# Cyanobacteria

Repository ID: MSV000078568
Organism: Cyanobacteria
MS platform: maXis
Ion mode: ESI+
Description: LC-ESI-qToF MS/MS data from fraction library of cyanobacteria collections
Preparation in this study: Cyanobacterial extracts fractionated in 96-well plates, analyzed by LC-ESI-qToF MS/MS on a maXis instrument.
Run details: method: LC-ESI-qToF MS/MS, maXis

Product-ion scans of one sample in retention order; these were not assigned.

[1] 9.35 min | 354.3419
350.793 54
350.301 35
332.681 39
332.296 35
331.301 30
313.319 36
313.291 50
313.242 45
312.331 100
311.195 41
293.897 50
290.878 45
289.151 40
283.316 41
282.321 44
268.299 93
249.855 40
240.916 48
225.986 46
220.934 45
219.036 39

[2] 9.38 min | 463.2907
435.304 53
433.288 51
432.294 100
424.197 46
387.234 58
378.205 54
370.250 65
335.296 42
302.926 53
255.135 51
228.910 54
226.947 60
214.246 59
205.084 72
177.086 70
152.943 53
147.905 59

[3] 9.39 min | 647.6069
645.347 5
645.277 6
608.861 5
577.787 6
526.847 5
502.889 7
479.315 6
444.860 5
442.864 8
436.883 5
337.295 11
336.292 43
335.290 100
335.117 5
332.285 5
331.255 6
295.192 6
262.917 6
226.998 6
207.110 6
202.168 6
195.032 5

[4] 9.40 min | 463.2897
461.409 47
460.786 55
430.285 100
425.242 43
424.385 39
415.371 39
414.771 40
391.231 39
381.257 43
340.259 39
340.013 41
335.153 52
296.150 41
263.123 46
261.022 40
255.127 48
242.113 43
231.129 49
135.057 52
134.092 49
126.946 39
119.090 47

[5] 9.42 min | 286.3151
284.327 100
284.291 50
261.894 49
257.101 32
255.129 32
243.142 48
220.927 32
189.159 41
178.984 32
175.110 26
110.069 39

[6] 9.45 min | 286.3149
284.290 100
268.294 34
268.191 31
239.873 37
220.934 49
127.148 37
121.101 33
98.961 30

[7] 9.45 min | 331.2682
331.263 100
285.250 10
275.212 10
267.208 15
265.204 11
261.181 10
249.172 11
243.170 18
215.170 10
211.137 10
201.159 15
201.126 11
197.131 10
189.129 11
187.108 9
173.133 24
159.076 10
156.085 10
136.084 13
119.086 13
117.069 14
78.085 10

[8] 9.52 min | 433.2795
431.778 17
431.269 17
430.383 16
430.265 16
394.795 18
390.866 22
337.991 20
327.117 22
321.865 20
320.997 16
319.146 18
283.100 22
236.133 17
228.950 19
226.950 100
185.886 18
184.883 18
159.961 17
158.961 42
157.094 22
129.106 17
109.065 19

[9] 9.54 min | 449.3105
447.283 18
438.228 10
434.269 10
410.147 10
394.240 26
393.239 62
392.229 100
389.305 11
381.299 13
362.937 11
348.184 9
338.177 17
337.182 48
329.114 10
324.813 10
269.862 10
252.878 16
242.920 22
219.900 12
214.092 9
189.104 13
156.075 9

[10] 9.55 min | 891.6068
467.276 11
466.279 23
465.275 100
409.210 10
408.203 17

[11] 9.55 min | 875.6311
491.316 5
490.322 8
452.288 5
451.312 11
451.277 7
450.305 24
449.302 100
448.284 6
447.290 8
426.849 5
394.240 9
393.237 52
392.232 35
355.194 5
338.183 9
337.178 15

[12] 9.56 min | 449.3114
447.280 11
446.365 7
433.279 8
429.389 7
395.247 8
394.236 38
393.239 54
392.230 100
377.209 18
375.218 8
374.213 11
342.193 9
337.172 31
327.069 7
243.089 9
232.003 11
227.952 8
227.241 8
226.946 11
214.126 8
143.074 13
135.052 8

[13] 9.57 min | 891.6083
467.276 10
466.276 32
465.275 100
410.211 4
409.207 13
408.205 15

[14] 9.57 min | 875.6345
490.324 6
451.301 10
450.304 65
449.300 100
394.242 11
393.236 31
392.229 47
338.177 6
337.178 12
226.950 7

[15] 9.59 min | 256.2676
233.047 68
220.132 63
210.221 77
203.068 72
187.065 88
178.991 100
133.100 88
126.963 91
111.113 93
95.085 84

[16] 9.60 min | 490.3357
488.286 46
449.296 100
449.178 34
443.300 40
419.258 40
393.236 35
392.228 77
391.215 34
378.824 35
365.135 46
352.232 34
337.178 32
302.295 35
271.316 34
270.307 41
242.267 38
220.925 40
219.170 35
217.128 38
216.919 35
198.895 37
184.888 42

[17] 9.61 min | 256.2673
237.186 68
223.141 82
219.207 77
204.046 100
203.077 81
200.998 82
197.245 70
182.975 81
165.158 88
156.889 91
156.130 61

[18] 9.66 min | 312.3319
310.185 75
272.872 75
270.279 100
268.948 79
267.256 62
259.180 64
250.903 74
231.231 92
226.947 61
185.886 77
110.102 93

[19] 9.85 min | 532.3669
532.359 100
529.878 8
529.370 26
522.365 11
521.865 9
521.378 9
515.414 8
491.315 8
490.839 8
481.256 8
465.295 7
443.397 8
414.224 10
395.879 9
377.241 10
320.865 9
288.923 9
251.055 8
226.948 13
220.171 8
216.937 9
166.085 10

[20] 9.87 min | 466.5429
463.280 64
436.442 61
426.791 57
409.213 56
408.199 61
398.311 51
396.256 51
390.339 58
383.164 58
379.192 57
328.991 56
319.928 55
316.151 64
270.307 68
250.147 53
243.288 52
242.280 100
226.944 57
207.027 70
192.122 75
163.074 56
156.102 66

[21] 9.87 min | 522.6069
520.588 100
455.822 57
454.879 59
320.853 48
270.320 75
253.882 65
252.867 74
184.886 57

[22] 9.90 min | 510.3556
508.578 100
508.540 47
507.313 18
493.542 15
471.102 18
442.860 21
441.058 15
439.195 16
413.379 16
397.227 15
348.351 17
342.186 15
320.858 14
306.890 13
297.206 19
288.226 20
270.985 20
232.137 28
226.955 13
175.152 19
158.960 42

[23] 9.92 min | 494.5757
492.545 34
489.363 17
488.952 18
469.043 17
455.147 19
449.394 19
429.320 20
401.160 17
389.332 21
387.912 18
365.295 19
354.279 31
351.236 24
324.057 19
292.946 19
271.315 17
242.286 19
226.949 100
199.002 20
195.099 17
189.085 22
90.977 27

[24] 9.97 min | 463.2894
461.330 61
460.328 57
443.197 72
424.169 58
419.295 100
408.204 56
383.063 76
356.122 50
348.727 50
341.194 50
302.871 74
280.008 69
252.230 75
242.287 49
242.095 74
240.978 60
226.946 64
214.258 86
196.040 51
155.013 64
151.115 57
128.945 69

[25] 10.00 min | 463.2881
447.296 55
420.275 58
419.296 52
408.835 73
400.228 80
395.092 55
353.157 49
326.883 50
259.909 65
242.282 66
226.948 100

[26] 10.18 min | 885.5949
497.306 13
496.563 8
496.301 48
495.567 22
495.298 100
494.565 65
415.274 5
414.265 13
413.265 37
226.950 5

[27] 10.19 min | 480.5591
463.426 5
454.302 5
441.308 7
415.270 7
414.265 30
413.374 7
413.263 100
372.175 6
319.800 5
288.926 5
284.293 6
277.909 5
243.291 8
228.272 7
228.226 5
190.014 7
180.038 6
171.000 7

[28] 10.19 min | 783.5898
781.511 6
779.567 6
631.848 7
515.889 10
442.882 7
420.846 6
415.272 6
414.264 20
413.265 54
395.304 11
394.298 31
393.297 100
370.959 7
347.178 6
301.148 6
281.169 7
260.891 7
227.953 6
226.950 16
175.954 7
158.973 8
122.100 6

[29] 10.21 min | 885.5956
537.312 4
536.334 6
497.303 8
496.572 4
496.300 32
495.568 31
495.299 100
494.564 81
415.268 5
414.269 18
413.262 42
302.144 5
226.949 5

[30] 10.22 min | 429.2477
427.338 6
427.300 6
426.497 5
413.261 7
411.374 5
394.376 6
393.382 10
363.221 10
362.921 7
359.212 7
315.154 8
311.285 7
294.946 8
288.984 5
267.279 6
267.253 8
227.959 10
226.950 100
224.937 6
158.961 9
127.114 7
109.100 6

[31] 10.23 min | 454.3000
452.376 9
451.378 13
416.264 5
415.272 6
414.268 36
413.264 100
393.424 5
352.095 4
249.917 4
191.022 4
175.949 5

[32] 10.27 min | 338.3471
322.318 24
321.314 100
304.311 22
303.300 41
298.304 19
296.346 15
282.276 24
255.111 15
242.240 14
238.264 14
237.263 15
226.209 14
199.204 15
194.205 17
170.150 22
151.152 18
139.112 15
136.112 16
135.118 24
128.117 17
122.104 16
107.860 20

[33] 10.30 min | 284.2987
282.133 80
266.288 61
262.892 83
262.076 72
261.891 56
245.882 56
243.891 80
221.989 100
219.992 55
196.975 66
168.149 73
111.114 77
109.102 61

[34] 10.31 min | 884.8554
881.559 8
824.175 4
745.760 5
629.440 5
576.688 4
573.152 5
496.572 11
496.306 6
495.567 31
495.301 6
494.676 7
494.565 100
484.774 4
466.805 5
434.869 4
430.922 5
414.274 5
413.257 8
411.480 5
362.930 5
336.920 5
242.916 4

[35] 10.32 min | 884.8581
831.710 7
589.234 7
508.588 7
496.569 11
496.299 7
495.566 36
495.309 8
494.563 100
465.803 7
430.907 8
414.261 11
413.262 12
362.915 11
338.869 7
322.865 7
301.144 7
268.957 8
252.869 7
240.277 8
226.952 24
179.065 7
158.961 11

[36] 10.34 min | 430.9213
429.316 5
429.244 8
390.944 8
379.227 7
372.183 7
362.920 13
297.275 6
294.936 9
282.280 8
243.894 6
227.951 10
227.152 8
226.992 7
226.951 100
162.047 6
158.962 22
156.954 9
109.097 20

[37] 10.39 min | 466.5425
464.404 67
463.319 68
457.724 90
450.505 56
440.665 95
421.851 65
352.798 57
337.157 95
310.886 67
300.872 59
285.923 89
273.978 79
262.869 57
242.285 95
242.255 100
226.948 63
201.020 62
173.120 63
140.163 70

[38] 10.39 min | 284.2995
266.314 71
266.282 83
263.890 100
240.883 71

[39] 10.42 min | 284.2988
267.286 70
266.288 93
230.862 82
91.997 100

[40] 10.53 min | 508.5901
506.558 73
505.302 56
493.555 55
474.303 73
468.202 57
446.832 55
446.075 61
441.295 53
438.153 53
419.307 53
418.749 61
411.846 83
372.162 65
327.970 67
308.896 69
306.899 67
285.327 59
278.035 53
268.306 83
253.875 69
227.010 71
226.953 100

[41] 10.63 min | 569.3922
566.886 12
566.640 16
532.837 14
525.302 11
522.600 14
499.893 12
498.906 11
459.248 12
457.250 25
432.914 11
431.923 21
430.910 59
363.061 12
362.922 26
345.137 11
336.918 11
294.937 34
263.120 14
252.263 11
226.947 100
158.961 44
135.050 11

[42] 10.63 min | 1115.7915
1115.781 8
1110.705 6
1080.289 7
1044.795 8
986.770 6
912.675 7
838.811 10
702.474 6
682.451 7
609.409 6
570.430 7
570.381 37
569.381 100
566.884 6
498.274 6
457.255 9
430.913 9
362.920 9
294.938 9
226.946 19
161.922 8
158.960 8

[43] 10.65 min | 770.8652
752.761 6
727.216 6
673.313 7
635.862 10
634.870 19
566.890 11
515.108 6
500.910 8
498.901 42
431.916 7
430.912 26
408.936 8
362.922 14
343.207 6
337.841 7
329.246 6
294.246 7
288.156 6
271.169 7
263.121 7
226.949 100
158.964 25

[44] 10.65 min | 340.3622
338.346 70
337.977 64
321.326 100
304.307 70
111.116 91

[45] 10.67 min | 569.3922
542.133 9
500.994 10
457.254 21
438.337 9
432.916 18
430.917 47
421.238 9
420.863 10
364.918 22
363.928 11
362.927 63
311.174 10
301.172 10
296.942 11
294.935 25
263.880 14
233.033 10
227.948 9
226.949 100
184.883 9
161.078 9
158.959 36

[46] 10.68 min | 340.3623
338.343 60
296.928 91
251.269 75
242.240 60
221.224 63
209.227 61
203.063 88
171.023 100
162.902 88
128.984 67
91.049 93

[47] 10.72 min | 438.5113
436.144 63
432.771 70
406.709 87
406.231 99
392.785 54
383.231 61
376.987 70
373.202 63
371.166 100
370.730 67
346.790 56
340.198 51
302.068 61
300.896 73
252.876 60
239.054 60
226.943 60
224.911 54
218.924 57
184.893 87
184.061 61
158.961 69

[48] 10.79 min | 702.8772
700.706 10
700.614 8
634.876 13
570.374 9
569.378 14
566.893 10
566.694 9
498.899 13
498.827 13
467.325 12
458.794 10
452.857 9
437.733 8
431.927 15
430.912 63
402.844 10
362.928 18
280.184 9
277.180 8
226.951 100
192.923 11
158.961 28

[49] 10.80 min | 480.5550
478.518 18
442.299 21
441.296 100
413.152 19
378.314 22
377.215 18
347.201 25
340.370 19
312.148 20
286.968 17
257.265 19
256.257 31
243.960 25
242.283 27
241.284 25
228.266 25
228.098 25
109.098 19

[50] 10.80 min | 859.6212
823.563 6
783.780 9
761.891 6
738.727 7
725.795 7
719.855 6
635.898 6
592.797 11
482.323 7
466.532 9
442.300 28
441.299 100
439.509 10
439.275 7
438.500 18
430.920 7
362.917 7
327.906 8
315.147 7
294.953 7
226.947 11
185.889 8

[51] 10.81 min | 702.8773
670.483 10
662.949 9
635.885 9
627.187 9
587.359 9
567.904 13
566.897 41
564.467 9
499.908 16
498.898 31
432.931 19
431.922 15
430.915 100
425.885 9
362.929 42
354.049 9
242.923 12
229.137 10
226.981 11
226.951 88
178.970 10
158.963 54

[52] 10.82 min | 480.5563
480.554 100
478.816 8
478.329 7
473.938 7
442.302 13
441.295 39
441.081 8
439.135 7
437.081 7
428.852 7
369.196 6
353.222 7
285.289 7
257.278 9
256.264 15
245.078 8
242.283 6
228.234 17
226.952 10
201.855 6
184.886 11
158.964 8

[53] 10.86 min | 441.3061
439.504 69
438.774 5
438.502 100
437.862 5
434.175 5
420.225 6
419.292 4
402.285 5
401.269 8
371.152 6
352.663 4
347.876 4
315.157 8
306.891 5
305.147 5
286.314 5
234.917 6
226.953 4
220.171 4
162.940 4

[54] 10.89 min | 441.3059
439.503 84
438.794 4
438.501 100
438.276 4
316.156 4
226.945 6

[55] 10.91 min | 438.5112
436.202 47
435.351 46
419.203 53
381.200 49
372.821 53
372.168 67
371.834 43
371.167 32
369.413 77
360.806 57
354.190 49
321.847 54
320.869 54
316.156 46
315.157 100
287.329 68
242.284 48
238.894 48
216.253 49
214.250 84
186.883 62
179.148 75

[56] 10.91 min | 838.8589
770.846 9
769.531 10
703.852 11
703.116 10
702.859 58
694.807 9
634.869 22
566.886 36
507.122 10
498.905 18
441.299 11
431.932 10
430.911 21
362.926 15
338.999 9
337.245 9
297.004 10
294.943 14
227.951 22
226.950 100
158.961 23
134.016 9

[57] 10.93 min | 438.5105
436.342 57
434.757 64
423.001 71
406.705 56
372.170 64
371.154 100
369.168 53
356.975 58
352.806 61
347.799 53
329.234 83
321.979 51
308.893 58
296.333 58
282.337 69
259.049 57
243.941 65
231.980 69
214.253 71
171.005 76
155.177 53
121.001 56

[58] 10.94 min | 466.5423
464.994 85
464.487 40
449.425 87
426.311 68
403.488 75
383.215 58
354.794 68
352.832 82
352.801 98
270.310 73
268.299 68
226.954 100
204.009 82
184.910 100
149.023 72
135.058 98

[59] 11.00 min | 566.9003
533.855 8
532.849 8
524.383 7
502.309 6
498.900 9
496.980 6
459.237 8
457.273 11
430.914 49
423.251 7
393.215 7
363.931 17
362.926 100
333.822 7
294.936 20
254.066 8
243.941 7
227.950 14
227.044 7
226.951 64
158.962 32
148.979 7

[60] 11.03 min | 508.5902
506.567 37
506.533 28
505.352 27
482.314 36
442.294 27
441.295 100
437.288 39
421.234 26
362.232 25
357.170 26
306.896 45
305.081 25
285.298 34
283.177 23
271.306 30
270.308 32
260.891 30
256.263 30
240.262 35
227.947 25
226.956 32
170.862 24

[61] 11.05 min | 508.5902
506.556 41
505.527 24
505.325 24
466.020 20
462.159 26
451.789 21
442.300 100
441.298 87
413.269 22
410.426 23
408.794 25
371.153 25
362.926 21
318.776 22
306.896 23
286.981 22
284.330 25
270.309 23
238.909 21
226.950 19
158.961 22
139.987 20

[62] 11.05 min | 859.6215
856.675 7
793.494 7
721.115 6
695.630 21
694.632 20
677.625 7
676.625 11
660.820 6
456.836 6
442.301 33
441.297 100
439.501 12
438.504 13
362.924 11
320.863 7
280.259 12
243.934 6
242.925 8
226.950 24
202.964 7
158.968 10
150.091 7

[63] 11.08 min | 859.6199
859.607 14
856.669 14
796.787 13
696.638 11
695.634 22
694.641 27
677.624 9
609.813 9
507.572 9
494.578 11
456.833 16
442.303 28
441.353 14
441.294 100
439.508 14
438.501 62
362.927 10
316.151 10
298.265 9
280.256 10
226.948 24
125.129 10
